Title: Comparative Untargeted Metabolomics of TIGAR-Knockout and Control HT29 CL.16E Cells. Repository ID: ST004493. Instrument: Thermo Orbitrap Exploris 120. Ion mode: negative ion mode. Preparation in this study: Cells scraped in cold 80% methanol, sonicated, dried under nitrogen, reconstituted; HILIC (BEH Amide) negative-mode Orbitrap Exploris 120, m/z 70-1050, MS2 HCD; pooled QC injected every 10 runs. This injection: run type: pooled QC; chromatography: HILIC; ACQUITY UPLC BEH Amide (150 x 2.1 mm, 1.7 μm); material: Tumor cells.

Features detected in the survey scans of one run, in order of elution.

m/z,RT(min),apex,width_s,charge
413.1965,1.09,6.7e5,2,-
298.2752,1.09,1.4e6,2,1
221.0222,1.09,7.5e5,9,-
278.2490,1.11,2.5e6,3,1
121.0292,1.11,9.0e5,1,-
178.0180,1.11,4.9e5,3,-
144.0455,1.11,4.4e5,3,-
483.2730,1.11,6.7e5,2,1
326.2703,1.12,4.8e5,2,-
121.0295,1.13,3.3e6,2,1
195.0411,1.13,1.0e6,3,-
370.3322,1.13,6.5e5,2,1
119.0170,1.13,2.4e6,9,1
120.0315,1.13,1.6e6,1,1
196.0286,1.13,6.0e5,2,-
95.9761,1.13,5.9e5,18,-
463.1528,1.13,4.7e5,2,-
184.1343,1.13,4.1e5,2,-
614.3827,1.13,4.0e5,5,1
260.0154,1.14,3.3e6,7,1
116.9286,1.14,2.0e6,5,-
109.9420,1.14,1.6e6,40,-
93.0207,1.14,9.8e5,2,-
271.2279,1.14,8.0e5,3,1
447.0636,1.14,6.5e5,3,1
250.1448,1.14,4.4e5,2,-
481.2573,1.14,4.1e5,3,1
147.0452,1.14,3.9e5,2,-
312.2545,1.14,1.6e6,4,1
153.9816,1.14,1.2e6,4,-
623.4167,1.14,7.6e5,3,1
170.1187,1.14,4.5e5,5,-
127.0133,1.15,9.8e5,4,-
96.9775,1.15,4.2e5,11,-
310.2389,1.15,4.3e5,3,-
667.9990,1.16,6.0e5,13,1
270.1171,1.16,5.8e5,5,-
395.2435,1.17,3.4e6,2,1
212.0023,1.17,2.0e6,9,1
143.1078,1.17,1.9e6,2,-
431.2202,1.17,1.1e6,2,1
166.0622,1.17,2.0e6,3,-
120.0316,1.17,1.3e6,2,-
93.0207,1.17,6.8e5,2,-
158.9118,1.18,1.7e6,27,-
253.0400,1.18,9.9e5,2,-
358.1865,1.18,8.6e5,6,1
194.0571,1.18,6.8e5,3,-
433.3323,1.18,5.4e5,2,-
431.1206,1.18,4.8e5,2,-
373.0446,1.19,1.8e6,2,1
114.9363,1.19,1.1e6,4,-
429.1238,1.19,7.9e5,2,-
666.0019,1.19,6.3e5,13,-
95.9802,1.19,6.1e5,4,-
435.3588,1.20,1.0e6,2,1
515.2640,1.20,4.6e5,3,1
641.3182,1.20,4.1e5,3,-
619.3367,1.20,1.2e6,2,1
116.9344,1.20,5.9e5,14,-
92.9280,1.20,5.7e5,1,-
427.0323,1.20,5.6e5,3,1
551.2418,1.20,4.4e5,2,-
241.0250,1.21,7.1e5,6,-
79.9573,1.21,7.0e5,5,-
149.0608,1.21,6.7e5,5,-
116.9286,1.22,1.6e6,3,-
114.9363,1.22,1.2e6,7,-
314.2702,1.22,1.2e6,2,1
299.0265,1.23,1.6e6,8,1
350.2461,1.23,7.9e5,3,1
120.0316,1.23,1.4e6,3,-
93.0206,1.23,7.6e5,3,-
79.9573,1.24,7.8e5,1,-
134.0472,1.24,6.9e5,8,-
252.0433,1.25,1.8e6,10,-
465.1684,1.26,2.8e6,2,1
134.0472,1.28,8.6e5,3,-
254.0404,1.28,6.0e5,10,-
152.0273,1.28,4.5e5,9,-
353.0131,1.29,1.4e6,8,1
96.9698,1.30,1.4e6,6,-
129.0921,1.30,5.7e5,2,-
79.9573,1.31,9.4e5,3,-
123.9021,1.31,4.1e5,13,-
275.0346,1.33,1.7e6,17,-
242.8966,1.33,4.1e5,7,-
184.9380,1.34,1.2e6,9,-
114.9363,1.34,7.7e5,4,-
200.9119,1.34,4.9e5,8,-
375.1575,1.34,2.3e6,2,1
186.9334,1.34,5.0e5,9,-
94.9250,1.36,2.9e6,6,-
108.9020,1.36,8.3e5,28,-
225.0452,1.36,4.5e5,3,-
505.3779,1.36,4.4e5,1,-
170.9969,1.36,4.2e5,17,-
346.1169,1.36,1.7e6,99,-
412.9800,1.36,1.4e6,2,1
758.4729,1.36,1.1e6,2,1
478.2938,1.36,1.1e6,2,1
359.2100,1.36,9.7e5,2,-
348.1327,1.36,8.4e5,98,-
110.8990,1.36,7.0e5,6,-
567.2367,1.36,6.7e5,2,-
366.2411,1.36,6.2e5,2,-
279.0931,1.36,5.6e5,66,-
516.3091,1.36,5.5e5,2,-
149.0609,1.36,5.2e5,2,-
461.1816,1.36,4.6e5,2,-
383.2914,1.36,4.3e5,1,-
480.3103,1.36,4.1e5,2,-
357.2210,1.36,4.0e5,2,-
444.2235,1.37,2.5e6,2,1
509.1221,1.37,1.8e6,2,1
443.1707,1.37,1.5e6,2,-
277.0961,1.37,1.3e6,82,-
452.2781,1.37,1.2e6,1,-
181.0061,1.37,1.1e6,1,-
268.1319,1.37,1.0e6,2,-
320.1353,1.37,9.9e5,2,-
476.2781,1.37,9.8e5,2,-
471.3238,1.37,9.5e5,1,-
277.1558,1.37,7.9e5,1,-
445.1867,1.37,7.5e5,1,-
321.0937,1.37,6.5e5,1,-
198.0328,1.37,5.9e5,2,-
315.2541,1.37,4.7e5,1,-
220.1192,1.37,3.9e5,1,-
301.0154,1.37,2.9e6,2,1
278.9950,1.37,1.9e6,2,-
480.2002,1.37,1.8e6,2,1
270.2075,1.37,1.5e6,2,-
343.0887,1.37,1.5e6,2,1
364.2253,1.37,1.4e6,2,-
229.1346,1.37,1.2e6,2,-
966.5547,1.37,9.9e5,2,1
467.0638,1.37,8.6e5,2,-
371.1044,1.37,8.2e5,107,-
641.2112,1.37,7.8e5,2,1
280.9917,1.37,7.7e5,2,-
493.1270,1.37,7.3e5,5,-
804.4711,1.37,7.2e5,1,-
311.1265,1.37,6.8e5,1,-
225.0077,1.37,6.7e5,3,-
741.3805,1.37,6.5e5,1,-
169.0618,1.37,6.3e5,10,-
449.0529,1.37,5.7e5,2,-
327.1389,1.37,5.7e5,1,-
369.1681,1.37,5.7e5,1,-
402.1433,1.37,5.4e5,65,-
338.9610,1.37,5.2e5,2,-
233.0931,1.37,5.1e5,1,-
597.3393,1.37,5.1e5,2,-
473.1453,1.37,5.1e5,2,-
200.0500,1.37,5.1e5,2,-
541.0825,1.37,4.8e5,3,-
380.2206,1.37,4.6e5,2,-
226.9967,1.37,3.9e5,2,-
772.5288,1.38,2.9e6,2,1
469.3645,1.38,2.4e6,1,-
742.5392,1.38,2.2e6,2,1
96.9698,1.38,2.1e6,12,-
788.5233,1.38,2.0e6,1,1
774.5439,1.38,2.0e6,1,1
375.0339,1.38,1.9e6,2,1
738.5067,1.38,1.7e6,2,1
672.4974,1.38,1.5e6,1,1
698.5133,1.38,1.4e6,2,1
243.1715,1.38,1.4e6,2,-
220.0649,1.38,1.2e6,1,-
700.5287,1.38,1.2e6,2,-
327.0673,1.38,1.1e6,3,-
505.3430,1.38,1.1e6,1,-
134.0472,1.38,1.0e6,56,-
734.5143,1.38,8.1e5,1,1
690.4502,1.38,8.1e5,2,-
666.4506,1.38,7.9e5,1,-
315.1747,1.38,7.3e5,1,-
393.0439,1.38,7.2e5,2,-
80.0558,1.38,7.1e5,1,-
170.9884,1.38,7.0e5,2,-
348.1023,1.38,6.8e5,2,-
82.9465,1.38,6.6e5,1,-
760.4932,1.38,6.5e5,1,-
227.0674,1.38,6.4e5,3,-
778.4566,1.38,6.3e5,2,-
98.0247,1.38,6.2e5,2,-
907.5350,1.38,6.0e5,1,-
718.4822,1.38,6.0e5,1,-
760.5284,1.38,5.9e5,1,-
405.1682,1.38,5.8e5,2,-
736.5297,1.38,5.8e5,1,-
366.2229,1.38,5.6e5,2,-
806.4870,1.38,5.2e5,2,-
354.9929,1.38,5.0e5,2,-
197.0568,1.38,4.8e5,6,-
228.0447,1.38,4.4e5,2,-
366.2772,1.38,4.3e5,1,-
780.4731,1.38,4.3e5,2,-
230.0242,1.38,4.3e5,2,-
325.1418,1.38,4.0e5,1,-
491.3229,1.38,4.0e5,2,-
301.0055,1.38,3.9e5,1,-
225.0518,1.38,3.9e5,3,-
881.5186,1.38,3.2e6,2,1
909.5490,1.38,2.4e6,1,1
511.1381,1.38,2.3e6,2,1
74.0247,1.38,2.3e6,1,-
683.3762,1.38,2.2e6,2,1
857.5184,1.38,2.1e6,2,1
736.4919,1.38,2.0e6,2,1
863.5639,1.38,1.9e6,2,1
120.0316,1.38,1.8e6,3,-
686.4769,1.38,1.6e6,2,1
740.5236,1.38,1.4e6,2,1
224.0676,1.38,1.4e6,4,-
911.5632,1.38,1.3e6,2,1
203.0871,1.38,1.2e6,3,-
734.4771,1.38,9.7e5,1,1
688.4925,1.38,9.6e5,2,-
843.5395,1.38,9.2e5,1,-
664.4350,1.38,8.7e5,1,-
283.0506,1.38,8.4e5,1,-
667.1905,1.38,8.1e5,1,-
229.1557,1.38,7.9e5,2,-
712.4921,1.38,7.2e5,3,-
388.1872,1.38,7.1e5,1,-
855.5027,1.38,7.0e5,1,-
343.2048,1.38,6.9e5,1,-
331.1068,1.38,6.7e5,2,-
264.0214,1.38,6.6e5,1,-
869.5556,1.38,6.0e5,2,-
188.0353,1.38,5.4e5,1,-
867.5399,1.38,5.2e5,1,-
335.1081,1.38,5.1e5,9,-
301.1592,1.38,4.4e5,1,-
165.8373,1.38,4.4e5,6,-
163.8403,1.38,4.3e5,6,-
386.2112,1.38,4.0e5,1,-
338.2467,1.38,3.9e5,2,-
835.5346,1.39,3.5e6,2,1
833.5186,1.39,2.5e6,2,1
861.5493,1.39,2.4e6,2,1
354.2028,1.39,2.2e6,2,1
807.5030,1.39,1.9e6,2,1
859.5334,1.39,1.1e6,2,1
333.1113,1.39,1.1e6,10,-
93.0206,1.39,9.2e5,3,-
390.1797,1.39,8.4e5,2,-
188.0928,1.39,5.7e5,2,-
278.1528,1.39,5.6e5,1,-
805.4837,1.39,4.5e5,3,-
285.1262,1.39,3.3e6,4,1
178.0510,1.39,1.1e6,2,-
398.2657,1.39,5.5e5,2,-
232.9247,1.40,6.5e5,2,-
527.2995,1.41,5.2e5,3,-
208.0649,1.42,2.0e6,4,1
176.0387,1.42,4.6e5,6,-
96.9221,1.42,6.8e5,92,-
190.0544,1.43,4.7e5,10,-
826.5532,1.43,3.9e5,6,1
120.0316,1.44,1.2e6,3,-
93.0207,1.44,7.9e5,3,-
198.0342,1.45,1.0e6,4,-
155.0285,1.45,4.6e5,4,-
140.9863,1.46,9.3e5,15,-
98.9668,1.48,8.2e5,67,-
120.0316,1.50,1.2e6,1,-
93.0206,1.50,7.3e5,1,-
114.9363,1.50,4.7e5,13,-
256.9973,1.51,1.4e6,9,-
91.0553,1.51,1.2e6,13,-
339.0576,1.51,6.5e5,6,-
200.0501,1.51,6.4e5,16,-
192.0489,1.53,7.3e5,4,-
509.2885,1.53,5.5e5,5,1
379.0617,1.54,1.6e6,4,1
163.0401,1.54,7.4e5,13,-
333.0919,1.54,5.2e5,4,-
398.0337,1.54,4.3e5,10,-
498.2897,1.55,4.1e5,5,-
87.0087,1.56,2.9e6,8,1
152.0273,1.56,6.0e5,16,-
120.0316,1.56,1.3e6,2,-
93.0206,1.56,8.1e5,2,-
228.0449,1.56,3.9e5,16,-
196.0171,1.58,2.3e6,13,1
196.0113,1.58,5.5e5,5,-
619.3367,1.59,2.1e6,3,1
120.0316,1.59,1.3e6,1,-
583.3600,1.59,4.8e5,3,1
198.0141,1.60,7.0e5,17,-
93.0206,1.63,8.6e5,3,-
120.0316,1.63,1.4e6,2,-
513.3202,1.65,1.2e6,13,1
166.0181,1.65,5.5e5,11,-
73.0407,1.65,3.9e5,5,-
96.9698,1.66,1.8e6,91,-
101.0356,1.66,1.0e6,5,-
226.0279,1.67,6.8e5,5,-
198.0342,1.68,4.2e5,7,-
840.5336,1.69,7.8e5,8,1
794.5391,1.70,2.5e6,29,1
485.0916,1.71,5.1e5,18,-
842.5442,1.71,6.0e5,9,1
398.1039,1.72,1.5e6,115,-
342.0774,1.73,5.5e5,62,-
348.1137,1.73,6.0e5,86,-
120.0316,1.74,1.4e6,1,-
814.5164,1.76,5.9e5,13,-
820.5635,1.76,1.8e6,25,-
120.0316,1.77,1.5e6,4,-
93.0206,1.77,8.5e5,5,-
816.5323,1.77,5.3e5,26,-
818.5479,1.80,8.3e5,20,1
822.5621,1.80,8.3e5,25,-
821.5671,1.81,9.5e5,24,-
553.2767,1.81,7.9e5,10,-
304.1068,1.81,6.1e5,84,-
333.1115,1.81,6.1e5,7,-
400.1006,1.82,5.7e5,60,-
300.0675,1.82,4.7e5,84,-
120.0316,1.84,1.3e6,1,-
93.0206,1.84,7.8e5,1,-
210.0175,1.86,4.0e5,17,-
93.0207,1.87,8.3e5,3,-
120.0316,1.87,1.4e6,2,-
927.6752,1.89,3.9e5,17,-
349.1053,1.93,1.8e6,11,1
120.0316,1.94,1.4e6,1,-
120.0316,1.98,1.4e6,2,-
752.5376,1.99,6.4e5,18,1
277.0138,1.99,6.2e5,32,-
852.4931,2.00,4.3e5,51,1
780.5291,2.00,4.0e5,15,-
790.5163,2.01,5.6e5,29,-
120.0316,2.03,1.5e6,2,-
93.0206,2.03,8.5e5,2,-
276.0296,2.04,1.3e6,50,-
120.0316,2.06,1.5e6,3,-
824.4741,2.06,4.1e5,19,-
93.0206,2.08,9.4e5,3,-
552.2732,2.09,2.5e6,34,-
99.0088,2.09,5.6e5,19,-
765.5035,2.11,1.1e6,24,-
120.0316,2.11,1.3e6,1,-
93.0207,2.11,8.9e5,1,-
554.2892,2.12,1.0e6,19,-
172.0404,2.12,6.4e5,22,-
179.9972,2.12,4.0e5,8,-
764.5003,2.12,2.1e6,40,-
120.0316,2.15,1.5e6,2,-
474.2627,2.15,9.6e5,14,1
93.0207,2.15,8.3e5,4,-
530.2892,2.16,4.7e5,35,-
691.9960,2.17,6.6e5,5,-
689.9964,2.18,1.2e6,5,-
111.0200,2.18,5.5e5,8,-
904.7591,2.18,4.2e5,10,-
687.9994,2.19,9.3e5,5,1
230.0241,2.19,6.1e5,52,-
206.0207,2.19,4.7e5,17,-
476.2783,2.19,1.0e6,10,1
690.9997,2.19,4.5e5,5,-
528.2732,2.21,3.4e6,35,-
171.0564,2.21,5.0e5,27,-
770.2534,2.21,4.1e5,3,-
529.2767,2.22,1.1e6,18,-
154.9656,2.22,3.9e5,7,-
93.0206,2.23,8.7e5,2,-
927.6757,2.23,5.3e5,6,-
96.9601,2.24,7.9e5,8,-
506.2888,2.25,2.4e6,35,1
120.0316,2.25,1.5e6,2,-
513.3202,2.25,7.1e5,5,1
874.3342,2.26,4.9e5,30,-
676.3333,2.26,4.3e5,47,-
194.0571,2.27,6.1e5,60,-
120.0316,2.28,1.5e6,1,-
870.0128,2.28,4.0e5,20,-
75.0087,2.29,1.1e6,20,-
93.0206,2.29,8.1e5,1,-
803.3370,2.29,4.6e5,4,-
242.0251,2.30,1.1e6,20,-
552.6593,2.31,4.6e5,27,-
978.0162,2.32,8.9e5,42,-
739.4881,2.32,7.5e5,19,-
177.0404,2.32,1.8e6,19,-
120.0316,2.32,1.6e6,2,-
553.3243,2.32,4.6e5,2,-
804.0023,2.32,4.2e5,6,-
185.0036,2.33,1.8e6,9,-
115.0401,2.34,3.0e6,10,-
641.6639,2.34,4.2e5,10,-
240.0280,2.35,3.0e6,20,-
746.5134,2.35,7.0e5,11,-
931.2612,2.35,6.6e5,9,-
279.0293,2.35,6.4e5,38,-
